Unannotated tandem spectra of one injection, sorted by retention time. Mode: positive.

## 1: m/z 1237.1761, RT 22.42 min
<peaks>
1221.1892, int 69
1220.4745, int 26
1205.1692, int 67
1204.2622, int 11
1203.0912, int 44
1189.1523, int 100
1188.5233, int 25
1115.0273, int 36
1101.0797, int 43
1027.1118, int 8
</peaks>

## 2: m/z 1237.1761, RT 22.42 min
<peaks>
1220.1311, int 69
1219.2513, int 17
1203.9760, int 68
1202.0861, int 34
1200.9099, int 6
1188.0658, int 100
1187.3938, int 9
1130.0891, int 11
1114.1409, int 21
1099.9883, int 39
</peaks>

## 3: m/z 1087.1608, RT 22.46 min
<peaks>
1072.4502, int 3
1070.9778, int 100
1056.2352, int 7
1055.0735, int 91
1054.0262, int 3
1048.1404, int 3
1042.6427, int 4
998.2934, int 2
966.9761, int 11
822.4834, int 2
</peaks>

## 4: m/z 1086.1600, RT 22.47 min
<peaks>
1070.1080, int 6
1069.1451, int 100
1067.7753, int 5
1053.2087, int 98
1052.3514, int 8
1028.7557, int 4
1027.6600, int 3
965.0936, int 19
774.9282, int 4
355.0930, int 2
</peaks>

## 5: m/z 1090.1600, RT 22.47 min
<peaks>
1073.1168, int 100
1057.1549, int 94
1056.2725, int 8
1030.7625, int 5
1001.3038, int 6
969.1082, int 25
851.3882, int 7
764.1238, int 4
744.8789, int 5
455.1497, int 4
</peaks>

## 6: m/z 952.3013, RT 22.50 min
<peaks>
903.3050, int 100
902.4382, int 12
681.2366, int 6
607.2321, int 3
311.0631, int 2
237.0647, int 13
</peaks>

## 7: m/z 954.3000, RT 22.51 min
<peaks>
313.0961, int 2
312.0984, int 2
311.0979, int 5
281.0520, int 1
239.0760, int 17
238.0802, int 24
237.0797, int 100
223.0641, int 4
207.0687, int 3
163.0606, int 4
</peaks>

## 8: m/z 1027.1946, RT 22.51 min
<peaks>
1011.2062, int 17
1010.3950, int 8
1009.6092, int 2
995.9009, int 3
995.2018, int 100
994.4441, int 29
993.7173, int 6
907.1432, int 19
906.1740, int 6
833.1011, int 2
</peaks>

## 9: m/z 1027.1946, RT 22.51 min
<peaks>
729.9249, int 100
728.9240, int 45
655.9055, int 29
595.9385, int 41
594.9377, int 32
535.9710, int 27
460.9523, int 28
221.0847, int 58
149.0451, int 81
147.0659, int 28
</peaks>

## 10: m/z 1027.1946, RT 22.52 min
<peaks>
1010.0634, int 18
1009.0358, int 7
994.0942, int 100
993.1622, int 29
920.1390, int 1
906.0859, int 16
905.2138, int 6
832.0511, int 2
</peaks>

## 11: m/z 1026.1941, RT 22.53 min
<peaks>
742.9771, int 26
728.9241, int 100
654.9048, int 32
594.9385, int 51
534.9716, int 33
460.9522, int 33
400.9853, int 28
221.0848, int 49
149.0452, int 65
147.0659, int 22
</peaks>

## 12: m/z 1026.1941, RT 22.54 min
<peaks>
1009.1138, int 18
1008.3829, int 4
993.6690, int 3
993.0272, int 100
919.1057, int 2
905.0029, int 19
830.9972, int 2
</peaks>

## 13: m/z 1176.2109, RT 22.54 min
<peaks>
1160.1235, int 41
1159.2471, int 8
1144.0961, int 13
1142.0385, int 100
1128.0665, int 49
1054.1447, int 14
1040.0649, int 30
1039.2882, int 9
966.0734, int 7
952.0680, int 5
</peaks>

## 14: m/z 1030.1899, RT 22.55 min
<peaks>
746.9742, int 25
732.9211, int 94
731.9230, int 52
730.9225, int 56
598.9343, int 24
596.9373, int 44
462.9517, int 24
221.0845, int 62
149.0450, int 100
147.0658, int 32
</peaks>

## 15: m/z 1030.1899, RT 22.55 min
<peaks>
1013.1341, int 20
1012.3290, int 6
997.1670, int 100
996.2466, int 26
923.1337, int 1
909.0972, int 17
908.1702, int 5
907.0798, int 3
</peaks>

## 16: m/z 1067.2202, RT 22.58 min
<peaks>
1050.9116, int 21
1049.7863, int 34
1049.0940, int 17
1024.6738, int 23
1023.6683, int 41
1017.5768, int 24
813.5422, int 30
786.4061, int 17
785.4725, int 100
784.5670, int 39
</peaks>

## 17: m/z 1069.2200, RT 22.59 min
<peaks>
1056.0276, int 74
1053.3529, int 95
1051.0502, int 99
1026.1637, int 74
1007.4052, int 51
984.6312, int 100
983.7048, int 85
807.8416, int 64
753.6843, int 52
504.7564, int 53
</peaks>

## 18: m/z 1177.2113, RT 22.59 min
<peaks>
1162.1879, int 60
1146.1860, int 23
1144.1344, int 100
1130.2031, int 62
1129.5056, int 12
1056.1893, int 11
1042.1067, int 41
1041.1523, int 7
1040.2792, int 8
968.0898, int 12
</peaks>

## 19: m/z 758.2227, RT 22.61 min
<peaks>
415.0377, int 55
359.0293, int 44
355.0706, int 44
341.0186, int 72
299.0622, int 57
281.0518, int 100
225.0434, int 24
221.0848, int 46
149.0452, int 54
147.0660, int 19
</peaks>

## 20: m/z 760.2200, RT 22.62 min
<peaks>
415.0372, int 34
359.0291, int 36
343.0163, int 34
342.0189, int 36
341.0183, int 59
299.0620, int 57
282.0522, int 45
281.0516, int 100
221.0847, int 57
149.0450, int 75
</peaks>

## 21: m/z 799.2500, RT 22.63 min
<peaks>
781.6252, int 20
769.8911, int 2
763.5067, int 2
740.8432, int 5
739.6458, int 25
738.8884, int 7
563.3909, int 2
547.4113, int 4
295.1702, int 2
184.0693, int 100
</peaks>

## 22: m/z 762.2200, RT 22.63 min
<peaks>
417.0356, int 49
343.0163, int 69
342.0191, int 50
301.0596, int 49
299.0623, int 53
283.0491, int 78
282.0523, int 71
281.0518, int 96
221.0848, int 59
149.0452, int 100
</peaks>

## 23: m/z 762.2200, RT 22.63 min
<peaks>
507.0966, int 54
506.1206, int 100
505.1734, int 98
504.2003, int 53
432.1161, int 42
431.1516, int 58
430.1425, int 31
283.0656, int 81
282.0847, int 58
281.1114, int 79
</peaks>

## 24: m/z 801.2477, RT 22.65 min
<peaks>
783.8013, int 20
782.9667, int 17
743.7460, int 13
591.4932, int 10
549.4380, int 14
524.5319, int 12
506.4055, int 10
198.2103, int 44
185.1842, int 18
184.0675, int 100
</peaks>

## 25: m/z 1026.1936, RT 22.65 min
<peaks>
1011.0500, int 27
995.7970, int 2
995.1550, int 100
994.2224, int 14
921.2565, int 2
907.1014, int 20
906.1645, int 3
905.3471, int 1
833.2244, int 1
</peaks>

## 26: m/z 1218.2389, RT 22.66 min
<peaks>
1201.6016, int 88
1160.6512, int 97
1131.2239, int 53
1046.7922, int 43
1007.3824, int 100
959.8217, int 44
955.0208, int 58
935.5375, int 68
649.6055, int 66
593.2647, int 59
</peaks>

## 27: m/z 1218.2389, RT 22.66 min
<peaks>
1187.9165, int 61
1130.5576, int 63
1129.3102, int 52
1102.0299, int 63
1015.8583, int 76
936.8674, int 61
856.0691, int 79
821.8589, int 50
573.2338, int 100
485.1349, int 68
</peaks>

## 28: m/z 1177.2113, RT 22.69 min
<peaks>
1161.0724, int 20
1145.3129, int 14
1143.2096, int 100
1142.4066, int 19
1129.0270, int 50
1071.1265, int 20
1055.1532, int 17
1041.1562, int 39
1040.2695, int 10
967.0974, int 13
</peaks>

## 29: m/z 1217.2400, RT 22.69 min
<peaks>
1199.3127, int 39
1181.2705, int 40
1162.0458, int 29
1158.8873, int 55
1129.3289, int 36
1128.1271, int 29
978.4363, int 44
820.7485, int 37
795.7900, int 32
573.3847, int 100
</peaks>

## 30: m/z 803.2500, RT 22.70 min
<peaks>
785.7054, int 7
760.6931, int 69
759.6826, int 100
679.6674, int 6
662.8143, int 11
661.6464, int 13
509.2697, int 8
415.2507, int 4
414.4025, int 9
184.1175, int 21
</peaks>

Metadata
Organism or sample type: Homo sapiens
Mass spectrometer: LTQ Velos ETD
Clinical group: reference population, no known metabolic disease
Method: LC-MS/MS lipidomics, positive mode
Material: cerebrospinal fluid
Dataset: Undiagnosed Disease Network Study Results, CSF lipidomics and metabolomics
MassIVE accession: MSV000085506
